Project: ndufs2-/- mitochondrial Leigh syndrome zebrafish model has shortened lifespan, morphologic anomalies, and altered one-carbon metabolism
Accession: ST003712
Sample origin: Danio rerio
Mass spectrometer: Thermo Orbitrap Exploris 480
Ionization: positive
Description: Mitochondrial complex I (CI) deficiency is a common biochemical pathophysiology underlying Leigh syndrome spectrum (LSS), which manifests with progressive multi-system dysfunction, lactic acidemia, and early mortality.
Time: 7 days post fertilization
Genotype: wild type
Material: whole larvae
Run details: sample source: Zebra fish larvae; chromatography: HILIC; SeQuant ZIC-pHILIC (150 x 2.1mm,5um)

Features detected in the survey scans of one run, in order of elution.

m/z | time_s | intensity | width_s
532.370 | 62 | 3.1e5 | 9
770.571 | 63 | 1.0e6 | 21
747.610 | 63 | 9.8e5 | 29
680.443 | 63 | 6.6e5 | 11
724.529 | 63 | 6.6e5 | 23
821.626 | 63 | 6.2e5 | 23
838.634 | 63 | 5.8e5 | 16
688.528 | 63 | 5.7e5 | 21
724.470 | 63 | 4.9e5 | 16
730.575 | 63 | 3.6e5 | 14
158.154 | 65 | 1.2e6 | 13
416.286 | 65 | 7.4e5 | 16
245.186 | 65 | 6.4e5 | 16
622.402 | 65 | 4.7e5 | 14
609.389 | 65 | 4.6e5 | 14
165.114 | 65 | 4.5e5 | 14
123.056 | 65 | 3.2e5 | 17
423.276 | 65 | 2.6e5 | 13
760.558 | 66 | 1.1e6 | 17
490.323 | 66 | 7.0e5 | 19
814.597 | 66 | 3.6e5 | 23
430.302 | 66 | 3.0e5 | 13
180.102 | 66 | 2.2e5 | 7
880.514 | 67 | 1.1e6 | 27
652.412 | 67 | 9.7e5 | 21
749.590 | 67 | 9.7e5 | 14
816.648 | 67 | 6.0e5 | 10
791.637 | 67 | 5.4e5 | 27
401.342 | 67 | 5.1e5 | 17
738.544 | 67 | 4.8e5 | 31
737.581 | 67 | 4.3e5 | 23
710.454 | 67 | 3.2e5 | 9
760.563 | 69 | 1.5e6 | 16
87.625 | 69 | 7.6e5 | 14
446.297 | 69 | 7.4e5 | 17
328.234 | 69 | 6.8e5 | 10
696.438 | 69 | 6.2e5 | 16
664.821 | 69 | 5.8e5 | 9
802.633 | 69 | 5.3e5 | 33
372.260 | 69 | 5.3e5 | 13
454.390 | 69 | 4.0e5 | 19
158.097 | 69 | 2.8e5 | 10
760.568 | 70 | 8.6e5 | 13
460.312 | 70 | 7.9e5 | 19
456.406 | 70 | 7.2e5 | 21
88.076 | 70 | 5.5e5 | 66
459.281 | 70 | 5.0e5 | 19
279.094 | 70 | 3.2e5 | 21
146.118 | 70 | 3.1e5 | 7
503.307 | 70 | 2.6e5 | 10
608.386 | 72 | 1.5e6 | 20
760.610 | 72 | 1.3e6 | 16
675.544 | 72 | 1.2e6 | 17
814.633 | 72 | 1.1e6 | 26
710.513 | 72 | 1.1e6 | 16
651.535 | 72 | 1.1e6 | 26
627.535 | 72 | 1.1e6 | 20
706.595 | 72 | 9.8e5 | 17
472.343 | 72 | 9.7e5 | 21
383.332 | 72 | 8.3e5 | 23
625.520 | 72 | 7.8e5 | 23
736.529 | 72 | 7.3e5 | 21
402.271 | 72 | 6.8e5 | 16
719.579 | 72 | 6.8e5 | 9
358.244 | 72 | 6.7e5 | 13
731.607 | 72 | 6.7e5 | 26
565.363 | 72 | 6.7e5 | 17
881.518 | 72 | 6.5e5 | 30
811.670 | 72 | 6.5e5 | 30
578.375 | 72 | 5.9e5 | 17
816.649 | 72 | 5.8e5 | 23
846.671 | 72 | 5.6e5 | 26
808.514 | 72 | 5.5e5 | 21
680.466 | 72 | 5.4e5 | 19
267.181 | 72 | 5.3e5 | 9
164.074 | 72 | 4.9e5 | 6
606.450 | 72 | 4.7e5 | 20
725.558 | 72 | 4.2e5 | 14
812.545 | 72 | 4.1e5 | 26
887.566 | 72 | 3.8e5 | 14
786.566 | 72 | 3.8e5 | 27
646.402 | 72 | 3.4e5 | 17
732.591 | 72 | 3.4e5 | 26
751.606 | 72 | 3.2e5 | 13
87.736 | 72 | 3.1e5 | 14
443.385 | 73 | 8.4e5 | 21
608.466 | 73 | 8.1e5 | 23
429.378 | 73 | 7.0e5 | 21
717.592 | 73 | 6.9e5 | 21
904.593 | 73 | 5.6e5 | 27
453.211 | 73 | 5.3e5 | 13
810.529 | 73 | 5.0e5 | 20
512.468 | 73 | 4.1e5 | 24
446.327 | 73 | 3.9e5 | 24
740.465 | 73 | 3.9e5 | 13
311.207 | 73 | 3.8e5 | 9
484.437 | 73 | 3.0e5 | 13
90.055 | 73 | 2.6e5 | 10
634.482 | 73 | 2.3e5 | 16
297.191 | 75 | 5.5e5 | 13
602.376 | 75 | 4.6e5 | 23
682.431 | 75 | 3.4e5 | 13
146.081 | 75 | 2.6e5 | 16
270.192 | 76 | 9.5e5 | 11
415.255 | 76 | 8.6e5 | 16
409.184 | 76 | 8.5e5 | 13
217.155 | 76 | 7.6e5 | 16
750.602 | 76 | 6.1e5 | 23
790.634 | 76 | 6.1e5 | 24
790.561 | 76 | 5.0e5 | 16
762.529 | 76 | 4.1e5 | 13
803.637 | 76 | 3.7e5 | 19
847.674 | 76 | 2.8e5 | 13
111.092 | 76 | 2.6e5 | 23
682.482 | 76 | 2.6e5 | 16
541.263 | 76 | 2.6e5 | 11
902.577 | 76 | 2.5e5 | 16
172.134 | 77 | 1.3e6 | 10
689.560 | 77 | 1.2e6 | 21
426.359 | 77 | 1.1e6 | 23
314.218 | 77 | 1.1e6 | 11
365.158 | 77 | 8.0e5 | 10
436.379 | 77 | 6.2e5 | 19
190.144 | 77 | 6.2e5 | 9
558.349 | 77 | 6.0e5 | 19
746.535 | 77 | 5.0e5 | 13
441.370 | 77 | 4.6e5 | 26
656.016 | 77 | 4.5e5 | 20
393.210 | 77 | 3.4e5 | 13
334.177 | 77 | 2.1e5 | 6
799.670 | 77 | 2.1e5 | 10
760.617 | 79 | 6.3e5 | 21
562.328 | 79 | 6.1e5 | 14
514.323 | 79 | 5.7e5 | 13
349.184 | 79 | 5.6e5 | 11
506.360 | 79 | 4.6e5 | 14
664.620 | 79 | 4.6e5 | 9
759.638 | 79 | 3.1e5 | 17
588.360 | 79 | 2.7e5 | 16
414.359 | 79 | 2.5e5 | 17
136.112 | 79 | 2.4e5 | 17
1047.737 | 80 | 1.1e6 | 9
580.435 | 80 | 1.0e6 | 27
321.132 | 80 | 8.5e5 | 11
199.181 | 80 | 8.4e5 | 347
814.689 | 80 | 7.7e5 | 21
785.654 | 80 | 7.6e5 | 24
305.158 | 80 | 7.4e5 | 10
1017.690 | 80 | 6.4e5 | 11
1063.675 | 80 | 6.3e5 | 13
524.359 | 80 | 5.4e5 | 23
823.670 | 80 | 5.2e5 | 24
576.367 | 80 | 5.0e5 | 26
478.327 | 80 | 4.7e5 | 9
1045.722 | 80 | 4.0e5 | 9
272.259 | 80 | 3.4e5 | 9
609.469 | 80 | 2.9e5 | 7
632.386 | 80 | 2.6e5 | 13
798.658 | 80 | 2.5e5 | 13
439.354 | 80 | 2.3e5 | 9
534.297 | 82 | 1.5e6 | 23
546.355 | 82 | 9.9e5 | 27
562.351 | 82 | 9.1e5 | 27
536.372 | 82 | 4.6e5 | 19
212.176 | 82 | 3.5e5 | 27
524.389 | 82 | 3.1e5 | 10
277.105 | 83 | 1.3e6 | 9
415.354 | 83 | 7.2e5 | 16
398.327 | 83 | 3.6e5 | 11
1020.709 | 85 | 1.5e6 | 13
544.341 | 85 | 1.4e6 | 23
1005.690 | 85 | 1.4e6 | 11
261.131 | 85 | 1.3e6 | 10
813.686 | 85 | 1.1e6 | 31
548.372 | 85 | 9.9e5 | 16
554.394 | 85 | 9.6e5 | 14
508.377 | 85 | 8.5e5 | 19
548.336 | 85 | 8.3e5 | 20
571.360 | 85 | 5.9e5 | 17
230.248 | 85 | 5.9e5 | 16
797.654 | 85 | 5.8e5 | 29
1021.628 | 85 | 5.7e5 | 17
424.343 | 85 | 5.1e5 | 23
274.177 | 85 | 4.8e5 | 20
554.325 | 85 | 4.7e5 | 26
178.123 | 85 | 4.6e5 | 66
418.266 | 85 | 4.6e5 | 7
629.399 | 85 | 4.5e5 | 10
556.371 | 85 | 4.1e5 | 20
492.346 | 85 | 3.9e5 | 16
961.664 | 85 | 3.6e5 | 16
358.271 | 85 | 3.6e5 | 11
433.307 | 85 | 3.4e5 | 10
580.362 | 85 | 3.3e5 | 26
530.325 | 85 | 2.5e5 | 11
504.307 | 86 | 1.2e6 | 16
496.322 | 86 | 7.9e5 | 21
274.275 | 86 | 5.6e5 | 34
998.638 | 86 | 4.5e5 | 16
500.307 | 86 | 4.0e5 | 11
